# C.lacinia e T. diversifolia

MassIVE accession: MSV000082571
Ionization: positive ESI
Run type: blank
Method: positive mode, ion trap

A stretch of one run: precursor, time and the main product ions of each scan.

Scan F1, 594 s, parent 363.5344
weak: 147.149 / 169.212 / 171.180 / 181.188 / 183.223 / 201.226 / 227.271 / 237.235 / 253.305 / 261.280 / 265.329 / 299.310 / 315.323. medium: 187.157 / 199.200 / 207.231 / 209.242 / 221.231 / 223.204 / 225.245 / 239.257 / 241.285 / 243.253 / 249.263 / 251.294 / 263.261 / 269.253 / 273.250 / 279.252 / 281.254. strong: 267.265 / 291.281 / 297.248 / 345.261. very strong: 309.255 / 327.263.

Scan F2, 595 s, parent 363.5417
weak: 183.191 / 199.213 / 219.186 / 221.212 / 225.244 / 233.117 / 235.219 / 239.232 / 243.181 / 245.179 / 247.170 / 253.211 / 255.248 / 261.251 / 263.185 / 283.271 / 286.180. medium: 173.115 / 181.163 / 211.225 / 223.184 / 227.188 / 241.203 / 249.250 / 251.219 / 269.279 / 273.275 / 279.251 / 281.206 / 291.235 / 299.189. strong: 267.212 / 297.281 / 345.273. very strong: 309.263 / 327.262.

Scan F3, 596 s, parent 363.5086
weak: 159.201 / 171.183 / 173.165 / 187.189 / 197.109 / 199.211 / 201.236 / 215.224 / 221.219 / 223.224 / 229.086 / 245.226 / 247.253 / 253.212 / 261.174 / 268.250 / 271.300 / 283.243 / 315.268. medium: 209.183 / 225.272 / 241.256 / 249.239 / 251.192 / 263.250 / 269.240 / 279.298 / 285.226 / 291.308 / 297.256 / 299.257. strong: 267.238 / 281.269 / 309.280 / 345.292. very strong: 327.275.

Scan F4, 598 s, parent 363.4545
weak: 147.181 / 181.119 / 183.197 / 185.193 / 201.248 / 207.026 / 213.215 / 229.056 / 233.195 / 235.242 / 239.213 / 243.169 / 255.117 / 257.191 / 261.248 / 265.257 / 268.242. medium: 209.200 / 225.236 / 241.243 / 251.233 / 253.208 / 263.245 / 269.182 / 271.165 / 273.228 / 279.225 / 291.237 / 297.302 / 299.304. strong: 249.245 / 281.248 / 345.305. very strong: 267.241 / 309.213 / 327.266.

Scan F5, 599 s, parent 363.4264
weak: 149.183 / 159.196 / 167.148 / 169.206 / 171.033 / 181.133 / 201.211 / 207.254 / 211.217 / 221.125 / 229.221 / 231.174 / 233.118 / 247.224 / 253.165 / 261.227 / 265.250 / 285.259 / 299.264 / 346.156. medium: 147.188 / 223.199 / 225.184 / 249.223 / 251.247 / 263.163 / 267.222 / 269.261 / 273.268 / 279.253 / 281.215 / 297.230. strong: 291.272 / 345.318. very strong: 309.235 / 327.272.

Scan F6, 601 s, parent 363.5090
weak: 149.116 / 159.130 / 187.174 / 189.181 / 195.160 / 201.192 / 207.136 / 215.231 / 219.161 / 221.179 / 225.253 / 227.238 / 233.222 / 243.175 / 263.228 / 268.242 / 315.293 / 328.270. medium: 185.156 / 199.212 / 223.195 / 241.165 / 249.255 / 261.271 / 269.208 / 279.282 / 285.294 / 291.241 / 299.266. strong: 251.261 / 267.245 / 281.259 / 297.248 / 345.313. very strong: 309.285 / 327.244.

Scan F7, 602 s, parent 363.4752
weak: 139.992 / 145.089 / 171.210 / 181.096 / 184.211 / 199.211 / 201.245 / 209.211 / 229.242 / 233.180 / 241.023 / 265.228 / 312.273 / 315.211. medium: 121.157 / 169.213 / 173.209 / 207.211 / 221.175 / 223.217 / 239.282 / 249.150 / 253.203 / 273.194 / 285.292 / 291.189 / 297.238 / 299.210 / 345.321. strong: 251.261 / 263.218 / 269.258 / 281.210. very strong: 267.233 / 309.255 / 327.279.

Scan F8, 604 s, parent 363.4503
weak: 205.260 / 225.183 / 227.179 / 247.192 / 253.162. medium: 147.175 / 169.086 / 171.121 / 183.125 / 185.185 / 187.172 / 197.221 / 201.220 / 207.177 / 209.253 / 211.179 / 213.108 / 221.207 / 237.242 / 239.200 / 243.058 / 263.241 / 265.111 / 269.218 / 279.192 / 283.293 / 285.211 / 291.183 / 317.148. strong: 249.244 / 267.264 / 281.273 / 297.311 / 309.200 / 345.254. very strong: 327.297.

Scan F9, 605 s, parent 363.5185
weak: 145.179 / 147.140 / 169.184 / 183.211 / 187.220 / 193.209 / 199.256 / 211.179 / 225.250 / 243.222 / 247.211 / 273.277 / 299.261 / 315.346. medium: 157.186 / 181.229 / 201.243 / 207.201 / 209.260 / 213.180 / 215.232 / 221.223 / 223.257 / 229.205 / 249.202 / 251.267 / 269.266 / 285.224. strong: 267.210 / 279.220 / 281.233 / 291.227 / 297.266 / 345.257. very strong: 309.262 / 327.275.

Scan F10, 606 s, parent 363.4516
weak: 143.182 / 173.148 / 183.212 / 193.247 / 199.231 / 207.195 / 215.195 / 229.234 / 239.154 / 243.145 / 247.209 / 261.223 / 265.285 / 299.246. medium: 187.202 / 223.241 / 225.145 / 227.251 / 241.268 / 249.281 / 253.091 / 263.272 / 269.197 / 271.304 / 273.203 / 279.267 / 281.194 / 285.208 / 287.286. strong: 251.245 / 267.260 / 291.253 / 297.303 / 309.248 / 345.251. very strong: 327.321.

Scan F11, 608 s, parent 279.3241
weak: 147.148 / 223.084 / 243.114. medium: 201.159 / 261.105. very strong: 149.115 / 205.151 / 219.104.

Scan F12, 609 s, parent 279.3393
weak: 195.117 / 215.105 / 261.180. medium: 201.082. very strong: 149.118 / 205.097 / 219.194.

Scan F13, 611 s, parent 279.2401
weak: 203.184 / 204.244 / 220.273 / 261.217. medium: 223.095. strong: 205.104. very strong: 149.100 / 219.153.

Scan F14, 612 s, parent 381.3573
weak: 119.142 / 137.086 / 165.214 / 171.170 / 179.080 / 183.075 / 184.210 / 185.148 / 189.195 / 217.036 / 229.221 / 231.205 / 247.231 / 257.116. medium: 161.187 / 163.151 / 173.188 / 181.168 / 187.206 / 199.155 / 201.097 / 205.172 / 219.189 / 233.174 / 275.205 / 293.173. strong: 197.211 / 215.216 / 225.190 / 261.201. very strong: 243.225.

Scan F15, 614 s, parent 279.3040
weak: 159.179 / 201.190 / 261.242. medium: 201.024. strong: 149.143 / 205.086. very strong: 219.131.

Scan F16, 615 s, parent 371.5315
weak: 354.364. medium: 241.234 / 355.181. strong: 147.138 / 259.202. very strong: 129.151.

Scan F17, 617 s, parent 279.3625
weak: 167.104 / 169.211 / 204.838 / 261.195. medium: 201.059 / 215.148. strong: 205.121 / 219.134. very strong: 149.123.

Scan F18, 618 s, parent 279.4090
weak: 215.243 / 261.147. medium: 201.125. strong: 205.122. very strong: 149.119 / 219.130.

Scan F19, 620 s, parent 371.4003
weak: 264.304 / 354.350. medium: 241.143 / 355.122. very strong: 147.135 / 259.265.

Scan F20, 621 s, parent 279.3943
weak: 197.179 / 215.063 / 243.211 / 255.898. medium: 201.145 / 205.085 / 261.068. very strong: 149.114 / 219.139.

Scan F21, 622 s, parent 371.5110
weak: 355.060. medium: 241.233. strong: 147.143 / 259.266. very strong: 129.169.

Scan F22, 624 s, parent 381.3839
weak: 123.088 / 145.192 / 147.086 / 149.087 / 157.156 / 159.198 / 165.177 / 171.196 / 177.117 / 179.117 / 187.094 / 191.023 / 199.148 / 200.117 / 233.272 / 279.148 / 331.151 / 363.261. medium: 163.126 / 169.172 / 181.195 / 201.147 / 205.192 / 217.240 / 219.190 / 275.238 / 293.177. strong: 197.191 / 215.165 / 225.135 / 261.193. very strong: 243.177.

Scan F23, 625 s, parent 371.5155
weak: 355.089. medium: 241.222. strong: 147.156 / 259.268. very strong: 129.157.

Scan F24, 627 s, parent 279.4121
weak: 167.206 / 173.111 / 191.025 / 233.179 / 261.194. medium: 201.159 / 243.155. strong: 205.135. very strong: 149.087 / 219.153.

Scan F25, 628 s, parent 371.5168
weak: 240.918 / 355.106. medium: 241.216 / 259.241. strong: 147.170. very strong: 129.172.

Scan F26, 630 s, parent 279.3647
weak: 223.179. medium: 201.108. strong: 205.168. very strong: 149.127 / 219.111.

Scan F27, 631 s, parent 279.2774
weak: 215.143 / 243.212 / 261.268. medium: 201.110. strong: 205.123 / 219.127. very strong: 149.127.

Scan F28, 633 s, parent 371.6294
medium: 241.177. strong: 147.155 / 259.269. very strong: 129.165.

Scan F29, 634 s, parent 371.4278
weak: 265.054 / 353.309. medium: 354.287 / 355.046. strong: 241.254. very strong: 147.157 / 259.216.

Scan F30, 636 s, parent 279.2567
weak: 215.185. medium: 201.115 / 205.152. very strong: 149.166 / 219.125.

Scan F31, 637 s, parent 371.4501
weak: 212.148 / 343.899. medium: 217.929 / 354.267 / 355.121. strong: 241.229 / 259.218. very strong: 147.152.

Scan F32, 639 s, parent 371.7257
medium: 241.216. strong: 259.256. very strong: 129.166 / 147.170.

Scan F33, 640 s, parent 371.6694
weak: 258.934 / 260.151. medium: 240.931 / 241.239. strong: 259.270. very strong: 129.172 / 147.141.

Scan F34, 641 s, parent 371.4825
weak: 355.127. medium: 241.229. strong: 147.157 / 259.207. very strong: 129.167.

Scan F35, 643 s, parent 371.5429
weak: 223.242 / 355.163 / 356.179. strong: 241.242 / 259.241. very strong: 147.163.

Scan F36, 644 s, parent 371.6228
weak: 240.786 / 258.922 / 259.899 / 343.902 / 354.361. medium: 241.214 / 259.245 / 355.137. very strong: 147.174.

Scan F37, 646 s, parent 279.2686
weak: 191.244 / 205.168 / 223.084 / 251.023. medium: 261.164. strong: 205.024. very strong: 149.092 / 219.171.

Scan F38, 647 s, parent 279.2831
medium: 201.143 / 261.279. strong: 205.169. very strong: 149.117 / 219.154.

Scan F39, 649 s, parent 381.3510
weak: 145.151 / 155.148 / 156.179 / 159.184 / 163.130 / 169.205 / 179.081 / 217.086 / 242.179 / 257.209 / 269.211 / 363.212 / 364.272. medium: 173.170 / 199.154 / 201.165 / 205.132 / 233.164 / 275.233 / 279.196 / 293.202. strong: 181.167 / 197.235 / 225.174. very strong: 215.195 / 243.228 / 261.171.

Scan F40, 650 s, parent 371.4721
weak: 177.179 / 240.777. medium: 354.313 / 355.220. strong: 241.245. very strong: 147.137 / 259.251.
